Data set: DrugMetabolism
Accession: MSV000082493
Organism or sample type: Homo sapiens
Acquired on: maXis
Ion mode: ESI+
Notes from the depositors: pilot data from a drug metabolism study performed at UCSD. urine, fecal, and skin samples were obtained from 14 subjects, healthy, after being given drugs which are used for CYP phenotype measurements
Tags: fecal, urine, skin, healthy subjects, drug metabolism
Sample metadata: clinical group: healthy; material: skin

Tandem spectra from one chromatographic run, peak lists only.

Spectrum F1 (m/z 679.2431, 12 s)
365.137   100%
337.102   39%
366.144   26%
547.641   13%
623.028   12%
338.105   12%
537.444   11%
568.254   11%
566.830   10%
522.115   9%
335.093   9%
441.914   9%
614.875   9%
548.906   9%
604.152   8%
399.023   8%
537.844   8%
560.051   8%
612.158   8%
367.137   7%
471.503   7%
556.475   7%

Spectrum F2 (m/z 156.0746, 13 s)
156.075   100%
110.067   52%
128.016   14%
146.027   5%
110.003   2%
112.053   2%
95.055   2%
100.020   2%
111.006   2%
130.059   1%
111.071   1%
140.009   1%
126.037   1%
94.066   1%
132.998   1%
119.018   1%
154.016   1%
83.056   1%
153.007   1%
112.000   1%
114.004   1%
138.036   1%

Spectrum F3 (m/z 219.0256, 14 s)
219.025   100%
200.043   18%
104.102   14%
177.005   7%
209.045   6%
161.026   5%
177.058   4%
131.001   4%
179.000   4%
195.011   3%
149.010   2%
173.027   2%
169.006   2%
182.045   2%
147.071   2%
154.010   2%
164.019   2%
191.036   2%
130.080   2%
140.021   2%
217.104   2%
159.042   2%

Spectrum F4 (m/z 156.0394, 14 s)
156.039   100%
110.067   37%
120.022   4%
128.017   3%
149.007   3%
112.048   2%
111.021   2%
95.058   2%
135.028   2%
147.026   2%
130.057   2%
83.057   2%
127.033   2%
131.000   2%
96.966   1%
133.093   1%
145.048   1%
98.009   1%
153.037   1%
149.811   1%
129.015   1%
122.031   1%

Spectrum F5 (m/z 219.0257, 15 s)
219.024   100%
86.091   13%
161.026   12%
142.048   10%
104.103   8%
177.011   8%
155.031   7%
200.124   7%
200.100   7%
202.107   7%
209.047   6%
156.044   6%
165.040   6%
148.058   6%
158.005   6%
149.007   5%
163.043   5%
100.034   5%
209.108   5%
160.049   5%
200.043   5%
187.069   5%

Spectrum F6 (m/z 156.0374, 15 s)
110.067   100%
156.037   33%
147.026   7%
111.017   6%
135.027   5%
130.997   5%
129.030   5%
120.023   5%
112.023   4%
126.025   4%
117.019   4%
138.052   3%
118.023   3%
95.054   3%
105.016   2%
149.010   2%
85.020   2%
93.016   1%
119.016   1%
83.055   1%
128.021   1%
141.027   1%

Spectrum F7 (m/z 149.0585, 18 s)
149.057   100%
102.051   34%
130.047   33%
84.039   33%
105.029   15%
103.033   4%
130.085   3%
132.051   3%
134.021   3%
121.010   3%
131.000   3%
118.032   2%
93.015   2%
86.032   2%
142.012   2%
121.032   2%
131.048   2%
133.085   2%
85.034   2%
106.115   1%

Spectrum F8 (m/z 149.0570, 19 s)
149.057   100%
130.046   17%
105.029   16%
102.049   15%
84.037   10%
131.044   5%
85.041   2%
141.007   2%
88.070   2%
120.088   2%
103.058   2%
103.039   2%
132.099   2%
88.949   1%
85.000   1%
88.029   1%
131.086   1%

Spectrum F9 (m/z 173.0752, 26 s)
173.077   100%
157.010   15%
113.069   14%
128.948   13%
139.000   13%
98.090   11%
139.038   10%
115.073   9%
128.103   8%
109.059   7%
120.979   7%
155.965   7%
118.052   7%
86.089   7%
111.037   7%
149.017   7%
105.028   6%
130.084   6%
131.999   6%
131.919   5%

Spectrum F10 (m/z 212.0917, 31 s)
149.057   100%
105.030   37%
150.060   13%
126.050   7%
200.001   6%
153.049   5%
194.077   5%
191.022   4%
195.123   4%
143.033   4%
127.057   4%
189.041   4%
151.001   3%
133.046   3%
88.961   3%
145.048   3%
196.084   3%
183.024   3%
194.042   3%
162.028   3%
129.053   3%
155.077   3%

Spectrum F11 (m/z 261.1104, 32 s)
261.109   100%
173.006   11%
177.043   9%
111.001   9%
155.002   8%
164.982   8%
198.980   7%
192.990   7%
243.015   7%
243.086   7%
244.042   7%
215.053   6%
215.138   6%
144.057   6%
151.059   6%
158.116   6%
171.117   6%
244.994   6%
174.036   6%
202.070   6%
215.116   6%
247.047   6%

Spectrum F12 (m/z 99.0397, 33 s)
99.038   100%
98.979   79%
99.006   5%

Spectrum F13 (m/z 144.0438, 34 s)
144.045   100%
127.035   71%
99.039   61%
98.057   43%
84.955   22%
97.065   18%
125.055   17%
81.030   14%
105.017   13%
113.027   9%
102.085   9%
125.021   8%
97.097   8%
93.019   7%
88.019   7%
102.024   7%
111.016   7%
131.050   7%
107.082   6%
125.981   6%
126.050   6%
116.066   6%

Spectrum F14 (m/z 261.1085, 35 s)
261.111   100%
219.029   15%
235.061   10%
173.070   8%
202.228   8%
254.044   7%
259.098   7%
144.105   7%
175.998   7%
161.995   6%
228.056   6%
86.093   6%
138.053   6%
215.142   6%
120.076   6%
157.081   6%
182.019   6%
183.134   6%
105.030   5%
211.050   5%
145.096   5%
171.025   5%

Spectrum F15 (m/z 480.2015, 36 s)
166.084   100%
120.076   27%
167.088   18%
337.104   7%
149.059   6%
233.052   3%
267.158   3%
233.078   3%
150.052   3%
121.083   3%
302.003   2%
348.041   2%
247.068   2%
275.946   2%
461.129   2%
332.959   2%
237.036   2%
361.085   2%
171.059   2%
264.046   2%
271.073   2%
305.026   2%

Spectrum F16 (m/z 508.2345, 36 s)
166.084   100%
120.075   30%
337.100   25%
338.105   23%
365.131   17%
167.087   15%
163.074   10%
186.075   10%
451.059   10%
101.018   10%
194.038   9%
312.096   9%
380.909   9%
368.944   8%
322.928   8%
336.870   8%
282.979   8%
330.982   7%
366.149   7%
311.032   7%
344.010   7%
247.122   6%

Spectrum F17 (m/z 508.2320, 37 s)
166.083   100%
337.104   37%
163.074   25%
120.072   22%
149.062   19%
211.066   14%
259.011   10%
427.001   10%
365.140   9%
338.112   8%
221.087   8%
184.090   7%
365.116   7%
193.095   7%
220.103   6%
403.476   6%
105.031   6%
233.047   6%
233.073   6%
339.108   6%
265.114   5%
345.791   5%

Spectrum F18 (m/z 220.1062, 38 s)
176.116   100%
220.108   28%
105.030   11%
177.120   9%
141.090   8%
209.037   7%
95.055   7%
154.938   6%
175.011   6%
193.067   5%
175.114   5%
126.057   5%
82.056   5%
174.081   5%
115.062   4%
201.058   4%
208.990   4%
91.052   4%
110.066   4%
132.096   4%
156.132   4%
174.026   4%

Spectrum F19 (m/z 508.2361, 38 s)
166.084   100%
120.075   21%
337.101   18%
163.073   14%
167.083   6%
338.132   6%
463.213   6%
491.091   5%
188.102   5%
333.167   5%
338.103   5%
171.970   5%
260.056   5%
366.935   4%
439.973   4%
122.055   4%
210.045   4%
415.271   4%
411.052   4%
148.056   3%
352.690   3%
373.014   3%

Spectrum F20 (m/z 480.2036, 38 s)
166.084   100%
120.077   23%
167.086   11%
121.082   8%
337.104   5%
149.060   4%
103.049   3%
211.092   3%
215.021   3%
253.033   3%
183.060   2%
325.087   2%
339.116   2%
283.081   2%
355.089   2%
385.047   2%
311.943   2%
378.883   2%
199.060   2%
358.346   2%
367.050   2%
259.056   1%

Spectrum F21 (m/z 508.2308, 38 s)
166.084   100%
337.103   43%
167.084   19%
163.072   9%
120.074   8%
283.037   8%
366.131   7%
393.081   7%
243.966   7%
377.032   7%
225.074   7%
365.135   7%
119.033   6%
148.071   6%
274.065   6%
164.079   5%
429.199   5%
107.030   5%
376.208   5%
171.084   5%
261.102   5%
495.942   5%

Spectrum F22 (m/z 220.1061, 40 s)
176.115   100%
220.109   14%
95.055   11%
177.120   10%
132.081   5%
173.128   5%
203.049   4%
214.937   3%
97.059   3%
150.115   3%
159.089   3%
191.073   3%
105.036   2%
172.940   2%
141.088   2%
174.083   2%
210.088   2%
158.056   2%
192.954   2%
148.059   2%
167.100   2%
204.160   2%

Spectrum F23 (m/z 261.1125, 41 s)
117.044   100%
259.114   97%
165.051   94%
85.060   90%
85.106   84%
98.980   84%
185.076   84%
175.972   81%
176.103   81%
157.099   74%
191.045   74%
246.004   74%
218.969   71%
242.153   71%
127.006   68%
143.103   68%
207.012   68%
229.067   68%
244.127   68%
247.993   68%
139.066   65%
209.127   65%

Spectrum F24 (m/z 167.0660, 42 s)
120.077   100%
121.081   10%
167.068   9%
131.044   4%
149.057   4%
84.957   2%
103.049   1%
120.047   1%
142.992   1%
122.086   1%

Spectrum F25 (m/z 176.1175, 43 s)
176.117   100%
139.069   13%
157.085   13%
99.017   10%
95.057   10%
121.019   10%
118.081   8%
138.997   8%
158.080   8%
87.034   7%
116.069   7%
129.048   7%
136.931   7%
140.029   7%
115.071   6%
172.948   6%
97.986   6%
165.047   6%
152.948   6%
165.009   5%

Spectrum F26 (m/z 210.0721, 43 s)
149.060   100%
191.082   27%
105.029   24%
210.073   14%
150.065   12%
89.057   9%
106.032   8%
147.022   6%
146.036   5%
143.993   4%
177.003   4%
178.996   4%
193.119   4%
193.044   4%
179.035   4%
110.057   4%
180.102   4%
95.043   3%
184.118   3%
157.050   3%
123.041   3%

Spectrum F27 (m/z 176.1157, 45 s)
176.117   100%
157.088   22%
159.076   11%
118.921   10%
93.019   9%
101.018   8%
153.027   8%
131.001   7%
169.997   7%
172.950   7%
129.013   6%

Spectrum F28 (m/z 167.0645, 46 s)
167.064   100%
84.955   24%
120.078   18%
163.023   16%
152.035   12%
147.049   11%
99.046   9%
78.994   8%
97.058   8%
143.995   8%
105.028   8%
143.970   8%
126.005   7%
133.016   6%
151.034   6%
141.049   5%

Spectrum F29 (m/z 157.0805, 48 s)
157.081   100%
97.024   16%
141.091   15%
97.059   11%
139.035   11%
139.000   11%
111.079   11%
112.015   9%
152.991   9%
99.042   8%
142.017   7%
138.044   7%
83.077   6%
121.025   6%
133.974   5%
103.035   5%
111.004   5%
138.086   5%
139.077   4%
147.044   4%
125.023   4%
128.961   4%

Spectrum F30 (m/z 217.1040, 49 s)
217.102   100%
105.032   16%
173.127   9%
215.023   9%
174.106   8%
172.136   8%
89.057   6%
112.028   6%
200.980   6%
195.048   6%
183.095   5%
205.081   5%
193.107   5%
113.018   5%
134.094   5%
135.026   5%
139.029   5%
195.230   5%
132.111   5%
147.076   5%
198.149   5%
87.030   4%

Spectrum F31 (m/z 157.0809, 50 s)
157.082   100%
139.001   17%
85.060   8%
84.081   7%
110.073   7%
99.033   7%
100.042   6%
113.056   6%
93.062   6%
147.043   6%
123.035   5%
128.980   5%
144.950   5%
106.996   5%
137.020   4%

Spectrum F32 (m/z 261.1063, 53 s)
261.109   100%
188.998   9%
113.055   8%
218.053   7%
218.956   7%
120.084   6%
172.936   6%
213.984   6%
243.136   6%
259.112   6%
151.036   6%
223.987   6%
241.048   6%
200.035   6%
87.040   5%
121.093   5%
143.115   5%
177.982   5%
174.982   5%
215.040   5%
175.109   4%
217.084   4%

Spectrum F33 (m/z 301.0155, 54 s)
221.058   100%
186.086   20%
222.058   18%
185.083   12%
223.058   11%
301.014   11%
219.044   4%
224.065   4%
256.087   3%
187.085   3%
299.148   3%
142.937   3%
251.067   3%
257.245   3%
115.031   2%
160.985   2%
172.951   2%
203.140   2%
221.098   2%
217.078   2%
190.050   2%
139.068   2%

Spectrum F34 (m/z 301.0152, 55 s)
221.057   100%
223.056   24%
222.065   17%
186.092   15%
301.015   11%
159.075   5%
267.148   5%
257.136   4%
119.079   3%
216.980   3%
283.019   3%
203.105   3%
281.125   3%
282.910   3%
163.031   3%
261.983   3%
157.087   3%
202.021   3%
203.054   3%
280.113   3%
295.041   3%
202.104   3%

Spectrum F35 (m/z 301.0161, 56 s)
221.058   100%
222.060   27%
223.058   14%
186.088   13%
185.079   8%
168.054   6%
301.016   5%
163.072   5%
187.091   5%
118.074   4%
280.068   4%
157.083   3%
299.020   3%
230.993   3%
214.113   3%
299.110   3%
167.039   3%
170.936   3%
205.044   3%
220.046   3%
170.071   3%
182.055   3%

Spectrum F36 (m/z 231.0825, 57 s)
190.017   100%
105.030   81%
172.087   73%
196.066   73%
205.013   65%
194.937   57%
135.007   54%
211.912   54%
217.075   51%
229.160   51%
134.008   49%
156.042   49%
169.086   46%
184.951   46%
167.007   43%
180.975   43%

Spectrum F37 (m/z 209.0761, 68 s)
149.057   100%
105.029   23%
183.080   12%
192.062   9%
129.064   9%
184.960   9%
123.078   7%
178.073   7%
150.066   6%
109.092   6%
179.030   6%

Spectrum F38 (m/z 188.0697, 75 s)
188.067   100%
146.057   46%
141.088   16%
126.091   14%
144.103   14%
181.954   12%
127.070   12%
130.061   11%
163.938   11%
118.064   11%
153.028   9%
169.099   8%
172.062   8%
169.076   8%
170.069   8%
145.069   8%
123.032   7%
145.926   6%
163.960   6%
124.945   6%
145.107   5%
181.977   5%

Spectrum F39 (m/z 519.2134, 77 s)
205.096   100%
188.069   83%
337.104   40%
206.097   17%
338.115   12%
426.971   10%
189.078   9%
159.085   8%
408.105   8%
146.054   8%
320.090   7%
336.073   7%
348.959   6%
421.485   6%
478.756   6%
246.078   6%
195.113   6%
202.128   6%
374.950   6%
327.091   5%
441.089   5%
323.039   5%

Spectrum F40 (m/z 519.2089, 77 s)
205.095   100%
188.068   80%
337.102   78%
206.102   31%
365.138   15%
504.135   12%
338.113   11%
316.052   9%
331.053   8%
382.011   7%
212.968   7%
261.064   6%
323.024   6%
366.168   6%
425.121   6%
147.057   6%
232.977   6%
132.078   6%
207.103   6%
517.020   6%
163.983   5%
409.067   5%

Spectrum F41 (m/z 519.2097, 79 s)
205.096   100%
337.107   48%
188.067   41%
206.098   15%
189.070   11%
427.106   8%
338.104   7%
401.120   6%
313.116   6%
146.059   5%
233.079   5%
327.070   5%
450.799   5%
438.983   5%
497.069   4%
268.148   4%
439.950   4%
430.962   4%
252.109   3%
173.077   3%
252.981   3%
378.171   3%

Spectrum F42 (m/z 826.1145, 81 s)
622.030   100%
205.095   37%
188.069   17%
623.038   10%
207.064   9%
206.097   9%
623.000   7%
130.062   6%
723.184   6%
433.048   5%
539.996   5%
267.134   5%
368.991   5%
622.925   5%
656.616   5%
555.028   5%
291.938   4%
472.885   4%
544.875   4%
513.894   4%
159.075   4%
553.485   3%

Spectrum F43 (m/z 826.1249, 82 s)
622.030   100%
205.096   30%
188.068   22%
623.028   11%
624.038   6%
331.957   6%
130.058   5%
498.007   5%
163.029   5%
496.871   4%
594.924   4%
608.084   4%
734.955   4%
197.077   3%
206.104   3%
432.802   3%
155.103   3%
398.817   3%
544.965   3%
766.110   3%
277.135   3%
657.487   3%

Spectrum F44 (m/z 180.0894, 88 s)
171.083   100%
180.089   91%
162.079   11%
125.092   8%
151.062   8%
135.057   7%
143.102   7%
159.030   6%
144.061   6%
123.111   5%
157.067   5%
116.961   4%
134.971   4%
97.096   4%
105.029   4%
134.897   4%
176.979   4%
161.097   4%
121.076   4%

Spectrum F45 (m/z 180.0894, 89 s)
171.084   100%
180.090   75%
105.031   18%
162.079   9%
126.049   6%
107.086   6%
136.081   5%
178.054   5%
174.113   5%
151.061   4%
118.045   4%
168.086   4%
141.015   4%
144.057   4%
133.008   4%
158.043   4%
161.112   4%
164.073   3%
109.061   3%
125.097   3%
155.971   3%
102.968   3%

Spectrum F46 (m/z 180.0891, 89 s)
171.084   100%
180.088   52%
144.059   6%
162.076   6%
164.066   4%
143.103   4%
127.051   4%
125.093   3%
97.100   2%
107.080   2%
173.055   2%
136.065   2%
116.962   2%
170.064   2%
126.101   2%
177.038   2%
135.039   2%
157.045   2%
161.009   2%
168.056   2%
142.966   2%
171.032   2%

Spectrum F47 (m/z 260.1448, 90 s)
180.090   100%
171.085   83%
143.104   67%
243.033   40%
125.097   36%
86.094   33%
158.970   19%
180.068   15%
175.974   13%
133.969   10%
166.969   10%
182.024   10%
172.082   10%
107.082   9%
163.084   9%
215.032   9%
120.955   8%
144.060   8%
181.095   8%
218.999   8%
238.020   8%
179.083   8%

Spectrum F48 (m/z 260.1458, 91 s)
180.089   100%
171.084   28%
143.104   28%
125.093   19%
217.071   13%
243.032   9%
199.063   9%
86.093   7%
172.088   7%
107.083   6%
132.100   5%
162.084   5%
181.053   5%
181.093   5%
198.115   4%
182.088   4%
215.042   4%
83.082   4%
84.038   4%
225.019   4%
79.048   4%
159.019   4%

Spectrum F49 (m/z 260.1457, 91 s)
180.089   100%
171.084   58%
143.104   34%
217.070   10%
125.091   9%
243.032   5%
162.076   5%
235.083   5%
242.025   4%
172.081   4%
231.080   4%
105.029   4%
132.101   4%
146.055   3%
199.060   3%
170.976   3%
182.085   3%
243.118   3%
130.044   3%
141.020   3%
143.144   3%
160.950   3%

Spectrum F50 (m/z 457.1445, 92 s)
315.044   100%
297.039   32%
457.145   14%
143.104   9%
316.043   8%
283.025   7%
320.907   6%
218.077   6%
401.775   6%
300.049   5%
334.970   5%
296.088   5%
337.090   5%
348.123   5%
142.941   5%
189.096   5%
219.065   5%
296.051   5%
361.066   4%
454.156   4%
235.096   4%
334.934   4%

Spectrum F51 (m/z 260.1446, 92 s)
180.090   100%
171.084   42%
143.105   39%
132.101   14%
125.093   13%
243.031   7%
199.063   6%
244.116   4%
217.071   4%
162.084   4%
235.078   3%
198.106   3%
183.145   3%
181.090   3%
182.089   3%
144.103   2%
144.072   2%
130.975   2%
201.052   2%
173.083   2%
243.098   2%
215.037   2%

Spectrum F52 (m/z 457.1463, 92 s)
315.044   100%
297.034   31%
316.054   18%
217.072   15%
229.110   12%
298.039   11%
295.050   10%
199.063   9%
143.104   8%
338.066   8%
328.185   8%
298.112   8%
297.170   7%
457.143   7%
313.021   7%
353.138   7%
297.131   6%
295.021   6%
427.055   6%
183.100   6%
344.121   6%
259.052   5%

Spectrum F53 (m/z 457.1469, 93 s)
315.046   100%
297.036   39%
295.049   10%
457.143   9%
297.128   8%
199.059   8%
314.990   8%
297.078   7%
316.060   6%
85.031   6%
139.034   6%
267.177   6%
309.050   5%
333.050   5%
338.083   5%
454.164   5%
295.110   5%
440.121   5%
215.039   5%
267.044   5%
338.047   5%
318.777   4%

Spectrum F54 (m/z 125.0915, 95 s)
125.092   100%
107.082   26%
81.064   12%
84.957   9%
83.079   8%
83.044   7%
97.098   5%
111.054   4%
113.040   4%
106.973   3%
108.084   3%
105.060   3%
113.056   3%
84.080   3%
121.861   2%

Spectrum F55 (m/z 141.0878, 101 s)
97.060   100%
141.090   75%
127.046   21%
113.094   16%
125.093   14%
118.048   12%
97.095   11%
98.028   11%
90.945   10%
112.951   10%
125.020   8%
84.955   8%
85.065   8%
97.965   8%
119.049   8%
123.083   8%
130.054   7%
108.957   6%

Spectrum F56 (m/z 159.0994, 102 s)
141.090   100%
97.059   31%
123.074   18%
159.100   12%
128.969   8%
153.954   6%
95.083   6%
98.067   6%
128.946   5%
107.946   5%
124.997   4%
142.074   4%
133.002   4%
141.952   4%

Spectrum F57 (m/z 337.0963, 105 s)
181.081   100%
256.087   11%
257.057   7%
316.925   7%
233.013   6%
184.958   6%
194.020   6%
197.041   6%
210.050   6%
214.869   6%
268.934   6%
179.055   6%
191.064   6%
334.146   5%
183.100   5%
192.958   5%
315.045   5%
326.912   5%
167.983   5%

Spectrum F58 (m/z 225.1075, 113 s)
225.109   100%
149.051   9%
172.037   9%
196.095   9%
99.038   8%
132.943   7%
179.078   7%
116.984   7%
159.963   6%
167.099   6%
201.924   6%
202.972   6%
207.073   6%
171.118   6%
189.921   6%
192.065   6%
99.077   6%
139.071   6%
118.916   5%
179.143   5%
194.941   5%
207.045   5%

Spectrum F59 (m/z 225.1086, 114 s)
225.110   100%
192.068   19%
193.941   13%
223.088   11%
167.061   10%
158.995   10%
163.029   9%
193.966   9%
200.973   8%
201.971   8%
185.022   7%
105.028   7%
206.126   6%
207.105   6%
134.097   6%
191.137   6%
189.094   5%
135.086   5%
139.110   5%
159.970   5%
193.070   5%
204.984   5%

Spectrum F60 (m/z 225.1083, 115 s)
225.110   100%
181.083   13%
159.970   12%
161.106   10%
105.026   7%
178.096   7%
142.086   6%
213.919   6%
221.034   6%
188.014   6%
156.978   6%
201.944   5%
151.048   5%
99.038   5%
202.017   5%
119.049   4%
185.985   4%
97.986   4%
152.961   4%
172.952   4%
179.975   4%
181.040   4%

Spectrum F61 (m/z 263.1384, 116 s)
261.129   100%
263.138   88%
173.044   28%
243.065   24%
250.060   22%
199.128   22%
149.009   20%
147.104   18%
230.025   18%
158.026   18%
181.118   18%
233.127   18%
238.023   18%
153.091   17%
219.129   17%
233.068   17%
217.162   16%
227.130   16%
225.024   16%
246.148   15%
217.032   14%
219.009   14%

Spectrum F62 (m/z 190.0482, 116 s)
190.045   100%
177.023   14%
98.982   8%
148.090   8%
153.087   7%
145.049   7%
167.975   7%
159.063   7%
177.079   6%
93.016   6%
149.944   6%
171.108   6%
173.087   6%
172.036   6%
180.046   6%
162.966   5%
147.113   5%
162.995   5%
162.047   5%
97.062   4%
115.954   4%

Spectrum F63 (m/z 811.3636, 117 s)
811.360   100%
195.097   18%
665.289   17%
651.545   14%
536.249   13%
452.032   13%
449.050   12%
297.162   11%
796.051   11%
539.647   10%
638.578   10%
93.065   9%
181.047   9%
420.051   9%
621.157   9%
666.305   9%
276.124   9%
495.069   9%
511.266   9%
259.115   8%
461.173   8%
569.909   8%
